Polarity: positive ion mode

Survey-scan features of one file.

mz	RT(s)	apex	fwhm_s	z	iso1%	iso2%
263.020	56	5.9e1	7	-	-	-
469.008	56	5.6e1	6	-	-	-
127.041	57	1.5e2	5	-	-	-
145.052	57	1.4e2	5	-	-	-
275.998	57	6.6e1	5	-	-	-
497.021	57	6.6e1	6	-	-	-
124.043	58	9.9e1	7	-	-	-
479.968	58	5.4e1	7	-	-	-
290.979	58	3.8e1	12	-	-	-
252.968	59	4.1e1	7	-	-	-
250.971	60	6.3e1	5	-	-	-
364.972	60	4.9e1	5	-	-	-
169.980	60	3.8e1	11	-	-	-
175.026	60	3.3e1	12	-	-	-
399.001	60	3.2e1	8	-	-	-
125.970	60	3.2e1	8	-	-	-
236.958	61	7.3e1	10	-	-	-
273.971	61	5.7e1	10	-	-	-
100.960	61	3.2e1	5	-	-	-
130.088	62	9.2e1	10	-	-	-
271.971	63	1.2e2	6	-	-	-
131.038	63	4.1e1	12	-	-	-
227.982	63	3.9e1	11	-	-	-
250.975	64	6.3e1	6	-	-	-
229.962	64	4.2e1	15	-	-	-
317.985	64	3.9e1	5	-	-	-
185.975	65	3.6e1	10	-	-	-
190.950	65	3.2e1	9	-	-	-
126.973	65	3.2e1	16	-	-	-
231.977	66	1.2e2	12	-	-	-
324.976	66	8.3e1	7	-	-	-
128.955	69	3.2e1	18	-	-	-
271.975	71	9.1e1	10	-	-	-
124.042	71	3.4e1	6	-	-	-
278.966	71	3.1e1	9	-	-	-
141.961	73	6.8e1	27	-	-	-
184.988	74	1.4e2	28	-	-	-
186.985	74	7.5e1	7	-	-	-
142.993	74	6.4e1	56	-	-	-
114.961	74	6.2e1	20	-	-	-
